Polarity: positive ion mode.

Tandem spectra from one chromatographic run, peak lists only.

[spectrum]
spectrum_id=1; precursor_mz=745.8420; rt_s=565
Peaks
745.836 | 999
99.079 | 124
744.191 | 122
117.093 | 114
742.171 | 99
115.076 | 86
175.136 | 79
742.501 | 79
157.122 | 71
166.129 | 69
108.087 | 68
244.167 | 65
273.184 | 58
233.175 | 57

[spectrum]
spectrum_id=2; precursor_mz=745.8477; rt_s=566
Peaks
745.838 | 999
175.133 | 112
101.096 | 103
117.092 | 76
742.178 | 73
99.077 | 71
743.848 | 53
447.294 | 52
115.078 | 49
744.211 | 45
233.177 | 42
742.519 | 42
166.132 | 42
679.464 | 40

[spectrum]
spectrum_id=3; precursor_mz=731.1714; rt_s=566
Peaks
727.497 | 999
175.137 | 935
727.154 | 876
157.123 | 866
117.090 | 826
233.175 | 603
563.380 | 579
166.132 | 480
727.832 | 470
108.087 | 455
99.081 | 450
272.176 | 430
729.523 | 401
505.344 | 371

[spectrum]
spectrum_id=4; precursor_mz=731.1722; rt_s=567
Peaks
117.090 | 999
727.494 | 801
727.156 | 408
115.077 | 378
175.135 | 358
108.086 | 325
101.095 | 290
727.826 | 278
87.043 | 275
99.081 | 275
233.172 | 263
729.532 | 240
677.450 | 233
619.399 | 231

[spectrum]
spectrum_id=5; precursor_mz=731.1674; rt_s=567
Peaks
731.161 | 999
727.500 | 133
175.131 | 94
447.296 | 91
729.183 | 88
117.091 | 85
108.086 | 82
233.178 | 82
677.462 | 74
157.123 | 72
99.081 | 70
215.160 | 65
244.165 | 64
621.421 | 57

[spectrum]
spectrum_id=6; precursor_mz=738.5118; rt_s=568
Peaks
682.466 | 999
682.130 | 779
175.134 | 449
735.492 | 432
736.498 | 425
682.792 | 406
735.819 | 401
117.092 | 364
159.137 | 351
736.816 | 334
683.131 | 284
186.124 | 266
243.158 | 257
99.081 | 236

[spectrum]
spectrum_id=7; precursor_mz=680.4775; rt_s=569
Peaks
233.176 | 999
175.129 | 935
680.473 | 775
117.093 | 698
87.044 | 663
108.087 | 659
447.296 | 655
166.128 | 624
677.788 | 594
505.335 | 573
115.075 | 560
563.380 | 504
214.136 | 482
371.247 | 435

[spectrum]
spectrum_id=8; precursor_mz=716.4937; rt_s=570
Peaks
716.489 | 999
117.090 | 182
233.177 | 140
175.134 | 106
108.085 | 100
99.078 | 94
87.042 | 81
438.282 | 80
244.171 | 78
115.076 | 76
713.164 | 73
157.123 | 65
662.778 | 61
291.217 | 60

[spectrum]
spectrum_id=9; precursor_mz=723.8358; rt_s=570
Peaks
667.456 | 999
667.793 | 921
721.485 | 812
720.813 | 757
721.146 | 702
233.175 | 699
117.092 | 620
668.124 | 609
99.079 | 507
175.135 | 488
115.075 | 464
721.806 | 449
668.457 | 437
157.127 | 414

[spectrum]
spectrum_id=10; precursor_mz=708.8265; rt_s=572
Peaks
706.470 | 999
706.803 | 823
706.134 | 737
175.133 | 600
117.092 | 512
233.178 | 431
99.080 | 416
707.140 | 338
87.043 | 330
137.108 | 321
243.158 | 284
115.075 | 257
176.136 | 242
81.031 | 240

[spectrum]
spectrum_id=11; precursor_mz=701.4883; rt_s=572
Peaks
697.810 | 999
698.137 | 875
697.475 | 460
117.092 | 437
175.134 | 305
115.076 | 254
648.446 | 227
447.292 | 218
87.043 | 216
682.139 | 213
698.484 | 213
233.178 | 175
157.124 | 152
682.465 | 149

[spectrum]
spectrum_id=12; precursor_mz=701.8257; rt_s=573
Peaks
698.145 | 999
117.092 | 873
157.120 | 718
697.800 | 640
108.085 | 553
698.472 | 553
682.133 | 529
159.124 | 509
533.338 | 495
306.208 | 470
101.095 | 441
313.202 | 436
389.249 | 417
447.291 | 417

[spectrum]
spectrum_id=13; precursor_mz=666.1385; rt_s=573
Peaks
108.085 | 999
175.133 | 620
233.176 | 514
215.149 | 486
115.074 | 475
101.095 | 465
447.294 | 455
621.420 | 414
662.782 | 412
267.178 | 404
166.130 | 402
195.805 | 397
117.091 | 386
99.082 | 374

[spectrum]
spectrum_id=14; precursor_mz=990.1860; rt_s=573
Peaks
990.188 | 999
988.680 | 171
987.698 | 45
987.200 | 43
988.210 | 40
226.169 | 30
563.374 | 17
233.178 | 16
795.541 | 16
244.166 | 15
133.086 | 15
291.223 | 14
390.256 | 14
679.471 | 14

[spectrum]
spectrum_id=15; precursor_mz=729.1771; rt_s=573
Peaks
726.152 | 999
726.485 | 808
725.487 | 798
175.133 | 645
726.826 | 452
117.090 | 398
729.173 | 371
725.821 | 349
727.500 | 302
99.081 | 297
108.087 | 285
233.181 | 280
206.141 | 268
115.074 | 238

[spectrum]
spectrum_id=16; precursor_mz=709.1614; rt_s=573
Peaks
117.092 | 999
175.134 | 970
137.108 | 881
706.805 | 865
706.469 | 812
233.176 | 790
706.134 | 597
707.143 | 595
108.084 | 568
99.080 | 541
195.148 | 503
482.321 | 453
247.829 | 447
81.030 | 434

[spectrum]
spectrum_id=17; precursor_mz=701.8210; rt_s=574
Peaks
701.812 | 999
117.090 | 119
698.135 | 116
698.476 | 110
267.181 | 101
244.165 | 97
215.149 | 97
682.464 | 86
166.127 | 81
682.793 | 81
233.177 | 79
699.829 | 74
137.105 | 73
108.085 | 69

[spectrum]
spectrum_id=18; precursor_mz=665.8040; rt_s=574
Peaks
175.133 | 999
166.129 | 808
117.089 | 764
215.149 | 757
108.087 | 701
663.115 | 559
389.253 | 548
447.295 | 544
621.417 | 524
267.178 | 522
186.124 | 511
233.174 | 500
157.119 | 471
505.336 | 446

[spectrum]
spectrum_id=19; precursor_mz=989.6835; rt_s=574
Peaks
989.685 | 999
987.709 | 55
563.381 | 28
988.161 | 24
716.509 | 23
175.134 | 18
987.227 | 18
284.215 | 17
282.218 | 17
874.578 | 17
447.293 | 17
233.175 | 15
737.500 | 15
349.257 | 13

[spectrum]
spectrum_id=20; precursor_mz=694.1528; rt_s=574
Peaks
691.460 | 999
691.798 | 726
117.090 | 604
692.132 | 453
175.132 | 364
99.081 | 329
692.471 | 283
233.180 | 259
115.075 | 254
186.123 | 246
447.293 | 244
389.255 | 242
379.238 | 238
431.285 | 232

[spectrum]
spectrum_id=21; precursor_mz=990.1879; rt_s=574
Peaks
990.188 | 999
988.677 | 128
987.701 | 34
988.225 | 25
987.218 | 23
621.422 | 22
795.542 | 22
447.296 | 21
157.129 | 16
682.454 | 16
133.085 | 13
986.204 | 13
853.536 | 12
563.383 | 12

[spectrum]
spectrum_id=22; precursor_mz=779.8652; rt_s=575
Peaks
779.863 | 999
175.137 | 173
117.091 | 144
776.189 | 116
99.077 | 93
195.151 | 93
159.144 | 77
87.042 | 73
775.847 | 70
776.524 | 68
233.174 | 66
291.215 | 64
778.210 | 64
719.493 | 63

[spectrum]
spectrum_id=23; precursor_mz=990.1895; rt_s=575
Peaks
990.187 | 999
988.680 | 88
987.705 | 81
987.212 | 56
988.201 | 42
175.134 | 24
331.216 | 24
291.222 | 13
986.677 | 12
115.075 | 11
986.731 | 11
621.424 | 11
117.095 | 10
854.582 | 10

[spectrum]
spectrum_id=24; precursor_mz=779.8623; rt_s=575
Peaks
779.860 | 999
777.856 | 100
775.854 | 81
778.196 | 73
776.205 | 68
195.146 | 66
117.093 | 64
776.522 | 62
108.088 | 60
737.501 | 57
349.259 | 53
731.503 | 52
505.324 | 49
777.552 | 47

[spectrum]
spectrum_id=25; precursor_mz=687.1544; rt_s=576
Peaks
683.466 | 999
683.134 | 578
99.080 | 547
667.458 | 515
175.133 | 450
683.807 | 381
108.086 | 323
505.334 | 295
81.029 | 286
389.256 | 278
563.377 | 263
233.179 | 260
166.131 | 258
685.443 | 255

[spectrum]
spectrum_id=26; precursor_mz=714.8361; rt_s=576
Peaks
711.482 | 999
711.815 | 848
175.133 | 657
117.090 | 627
712.154 | 372
186.127 | 324
505.332 | 318
621.410 | 266
711.152 | 251
157.122 | 248
115.072 | 242
244.168 | 233
195.152 | 227
273.188 | 221

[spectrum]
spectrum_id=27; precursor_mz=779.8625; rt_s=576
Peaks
779.859 | 999
778.202 | 114
777.874 | 110
108.085 | 62
775.860 | 57
776.207 | 57
99.082 | 56
233.178 | 48
117.090 | 41
777.537 | 40
776.533 | 38
777.032 | 38
253.848 | 35
175.122 | 34

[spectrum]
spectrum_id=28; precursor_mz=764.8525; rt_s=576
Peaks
764.848 | 999
760.848 | 397
761.175 | 359
761.516 | 228
175.134 | 97
99.079 | 81
137.106 | 68
763.200 | 68
760.514 | 66
762.196 | 64
117.093 | 62
745.825 | 55
761.862 | 53
762.474 | 50

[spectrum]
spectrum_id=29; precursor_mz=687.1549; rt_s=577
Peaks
683.474 | 999
117.091 | 708
685.454 | 675
108.087 | 515
175.132 | 449
683.131 | 407
115.074 | 366
682.795 | 330
233.179 | 281
166.129 | 273
87.046 | 248
679.465 | 248
667.448 | 228
99.080 | 215

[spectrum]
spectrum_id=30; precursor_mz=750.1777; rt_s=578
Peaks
750.174 | 999
746.505 | 808
746.177 | 579
746.841 | 411
99.078 | 184
745.831 | 175
117.092 | 154
447.284 | 123
157.120 | 112
747.510 | 106
702.154 | 95
748.541 | 95
731.493 | 91
371.237 | 87

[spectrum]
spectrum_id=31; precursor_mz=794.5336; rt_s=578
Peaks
794.533 | 999
792.551 | 167
792.877 | 126
87.045 | 63
736.168 | 60
735.490 | 47
505.335 | 44
115.076 | 38
668.437 | 38
117.088 | 35
468.310 | 35
388.240 | 34
791.220 | 34
233.174 | 33

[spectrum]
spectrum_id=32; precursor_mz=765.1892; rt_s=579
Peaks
765.186 | 999
175.132 | 81
761.507 | 75
763.200 | 71
763.528 | 55
233.176 | 44
117.090 | 40
115.075 | 40
761.852 | 37
761.564 | 35
712.158 | 34
389.261 | 33
563.376 | 31
762.531 | 30

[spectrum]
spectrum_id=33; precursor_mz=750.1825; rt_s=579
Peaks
750.174 | 999
746.173 | 371
746.496 | 250
746.842 | 229
117.093 | 78
99.078 | 75
748.514 | 67
701.822 | 66
115.079 | 63
747.165 | 63
103.072 | 56
447.299 | 53
731.498 | 51
239.157 | 44

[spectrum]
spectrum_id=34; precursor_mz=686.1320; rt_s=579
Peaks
682.462 | 999
682.798 | 739
683.135 | 522
686.125 | 345
682.134 | 156
683.470 | 151
117.090 | 102
99.081 | 100
233.177 | 94
683.800 | 89
667.785 | 76
561.363 | 73
667.458 | 68
447.295 | 52

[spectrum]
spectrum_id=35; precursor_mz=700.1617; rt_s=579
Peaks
697.138 | 999
696.804 | 601
99.080 | 532
697.482 | 520
233.176 | 465
117.090 | 423
621.409 | 317
505.338 | 275
697.416 | 270
389.257 | 257
108.084 | 254
115.074 | 245
175.134 | 229
81.029 | 227

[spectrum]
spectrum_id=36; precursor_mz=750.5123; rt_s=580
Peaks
750.507 | 999
746.505 | 187
117.092 | 143
746.833 | 136
748.520 | 118
701.465 | 101
166.127 | 91
747.170 | 86
175.134 | 76
233.177 | 75
748.851 | 72
747.005 | 58
108.088 | 50
679.464 | 48

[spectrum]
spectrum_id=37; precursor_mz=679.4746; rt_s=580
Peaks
677.459 | 999
677.119 | 978
117.092 | 913
677.796 | 844
233.175 | 831
438.282 | 792
302.211 | 629
676.785 | 620
87.044 | 573
175.134 | 556
438.787 | 551
266.841 | 500
186.125 | 491
351.222 | 443

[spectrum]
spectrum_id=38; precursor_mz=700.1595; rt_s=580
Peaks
696.812 | 999
697.141 | 999
233.174 | 915
175.132 | 826
621.418 | 793
505.340 | 603
99.080 | 586
696.956 | 578
697.500 | 565
215.147 | 531
447.292 | 531
697.991 | 510
679.472 | 506
313.198 | 501

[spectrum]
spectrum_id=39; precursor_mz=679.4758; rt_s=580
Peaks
175.135 | 999
677.455 | 999
676.786 | 902
677.120 | 899
438.286 | 832
99.078 | 650
677.785 | 628
117.091 | 520
87.042 | 487
108.088 | 475
186.128 | 457
233.175 | 453
380.244 | 453
248.169 | 431

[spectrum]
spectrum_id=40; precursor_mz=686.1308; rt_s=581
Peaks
682.799 | 999
682.465 | 817
686.130 | 694
117.092 | 244
683.132 | 233
175.129 | 225
137.106 | 217
108.085 | 157
115.074 | 155
244.168 | 142
99.081 | 128
679.463 | 119
87.043 | 115
233.176 | 113

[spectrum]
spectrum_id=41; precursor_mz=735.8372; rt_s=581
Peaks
735.833 | 999
732.163 | 230
117.090 | 188
731.824 | 161
716.159 | 129
732.500 | 114
175.131 | 104
682.454 | 103
732.828 | 93
99.080 | 87
717.148 | 80
563.360 | 74
734.184 | 74
235.160 | 73

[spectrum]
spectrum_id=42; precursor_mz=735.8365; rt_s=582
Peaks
735.836 | 999
731.831 | 170
732.167 | 156
117.092 | 148
99.080 | 101
186.127 | 95
732.496 | 91
734.183 | 81
175.134 | 66
733.500 | 60
215.143 | 60
108.086 | 59
716.152 | 58
115.077 | 52

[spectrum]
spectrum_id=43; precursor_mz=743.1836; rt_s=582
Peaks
686.797 | 999
740.158 | 600
687.133 | 543
740.821 | 523
117.089 | 507
687.472 | 485
175.135 | 472
740.519 | 344
740.492 | 334
409.264 | 328
741.502 | 321
569.381 | 299
679.462 | 289
739.254 | 254

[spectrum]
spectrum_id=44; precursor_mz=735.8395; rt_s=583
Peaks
735.833 | 999
117.090 | 96
166.129 | 83
731.833 | 68
108.085 | 67
734.185 | 62
732.164 | 60
101.097 | 54
99.081 | 53
115.076 | 52
733.837 | 52
215.141 | 51
175.131 | 51
157.119 | 50

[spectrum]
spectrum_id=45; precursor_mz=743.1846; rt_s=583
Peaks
687.133 | 999
686.801 | 926
740.164 | 663
686.463 | 538
117.090 | 530
687.796 | 498
679.462 | 493
475.307 | 485
741.525 | 465
175.130 | 412
740.827 | 388
505.324 | 384
562.371 | 380
620.407 | 380

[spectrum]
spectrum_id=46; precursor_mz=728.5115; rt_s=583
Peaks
725.820 | 999
725.485 | 807
726.162 | 575
726.491 | 454
244.171 | 404
724.489 | 395
685.448 | 387
460.302 | 358
243.159 | 329
137.106 | 320
409.270 | 320
447.295 | 304
723.495 | 300
726.838 | 300

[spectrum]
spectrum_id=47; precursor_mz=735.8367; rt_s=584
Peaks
735.832 | 999
117.092 | 85
734.185 | 76
108.083 | 70
175.132 | 67
99.083 | 53
215.153 | 47
233.175 | 46
731.830 | 43
157.126 | 42
686.794 | 42
115.077 | 36
732.508 | 36
81.030 | 35

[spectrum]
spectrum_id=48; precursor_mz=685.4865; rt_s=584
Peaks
682.129 | 999
682.459 | 846
682.804 | 666
137.108 | 596
683.137 | 537
108.085 | 526
233.173 | 425
117.090 | 381
115.073 | 335
195.806 | 331
99.082 | 289
621.413 | 289
564.382 | 287
679.455 | 274

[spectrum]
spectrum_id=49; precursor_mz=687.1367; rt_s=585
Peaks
687.135 | 999
117.091 | 39
233.175 | 34
175.135 | 29
108.086 | 27
685.148 | 23
685.471 | 23
679.462 | 21
157.123 | 19
166.130 | 18
186.123 | 15
563.373 | 15
99.079 | 15
438.286 | 14

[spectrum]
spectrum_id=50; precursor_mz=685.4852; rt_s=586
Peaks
682.455 | 999
389.251 | 920
682.130 | 917
117.093 | 901
563.376 | 875
682.795 | 868
215.149 | 759
679.458 | 743
305.871 | 665
157.122 | 646
351.227 | 579
186.122 | 575
233.175 | 548
99.080 | 500

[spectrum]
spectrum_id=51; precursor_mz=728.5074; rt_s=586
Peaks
726.156 | 999
725.814 | 941
175.130 | 809
725.485 | 706
99.078 | 557
726.504 | 491
117.092 | 454
389.252 | 446
233.177 | 367
511.338 | 367
424.271 | 359
621.436 | 351
281.856 | 347
687.136 | 347

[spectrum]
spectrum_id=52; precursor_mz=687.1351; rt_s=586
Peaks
687.136 | 999
117.090 | 38
685.482 | 29
267.177 | 25
679.461 | 21
99.080 | 19
447.300 | 17
305.870 | 17
175.133 | 17
409.268 | 17
273.187 | 16
157.121 | 16
137.106 | 16
215.147 | 16

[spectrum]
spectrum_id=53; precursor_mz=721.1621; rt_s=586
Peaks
721.156 | 999
717.491 | 128
717.817 | 124
717.156 | 111
108.085 | 88
719.505 | 83
166.130 | 77
701.812 | 72
701.476 | 69
702.489 | 66
175.133 | 65
563.396 | 65
718.486 | 60
99.080 | 58

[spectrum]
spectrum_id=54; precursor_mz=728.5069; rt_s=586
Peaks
117.089 | 999
726.158 | 926
725.485 | 807
725.815 | 768
175.135 | 700
233.172 | 559
361.212 | 547
726.488 | 514
424.268 | 497
244.170 | 474
99.081 | 469
305.876 | 451
243.159 | 423
491.318 | 395

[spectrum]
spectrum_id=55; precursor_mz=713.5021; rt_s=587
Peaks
711.142 | 999
711.479 | 995
710.812 | 659
117.090 | 647
711.815 | 644
233.174 | 470
81.031 | 437
273.188 | 426
99.081 | 359
447.290 | 340
215.144 | 326
389.252 | 326
467.822 | 292
175.134 | 266

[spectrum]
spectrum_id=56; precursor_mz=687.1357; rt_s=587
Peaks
687.136 | 999
685.472 | 27
108.087 | 25
117.091 | 21
175.134 | 21
447.294 | 20
679.460 | 20
505.335 | 19
247.832 | 18
267.178 | 17
685.147 | 17
233.174 | 16
244.166 | 15
621.418 | 14

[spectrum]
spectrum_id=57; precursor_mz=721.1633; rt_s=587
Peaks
721.158 | 999
717.149 | 113
719.506 | 97
117.093 | 97
679.465 | 89
717.493 | 83
719.410 | 73
175.137 | 71
157.122 | 70
108.087 | 64
717.826 | 60
409.264 | 57
583.386 | 54
668.121 | 54

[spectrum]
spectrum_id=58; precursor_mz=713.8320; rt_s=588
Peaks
710.812 | 999
711.477 | 892
711.148 | 617
117.090 | 518
687.472 | 496
711.808 | 485
380.252 | 400
438.283 | 378
115.073 | 342
447.286 | 339
267.181 | 328
576.378 | 307
563.371 | 303
233.172 | 296

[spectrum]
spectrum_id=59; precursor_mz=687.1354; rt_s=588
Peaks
687.136 | 999
117.091 | 25
685.480 | 24
325.219 | 21
175.136 | 18
99.080 | 17
447.297 | 14
621.414 | 14
389.254 | 13
305.869 | 13
563.378 | 13
267.176 | 13
215.145 | 12
467.305 | 12

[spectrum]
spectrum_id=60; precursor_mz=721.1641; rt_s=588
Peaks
721.159 | 999
717.485 | 95
175.129 | 82
117.091 | 64
719.499 | 60
621.416 | 52
717.169 | 51
719.169 | 45
157.124 | 43
719.422 | 43
718.488 | 42
718.722 | 36
233.164 | 34
375.233 | 34
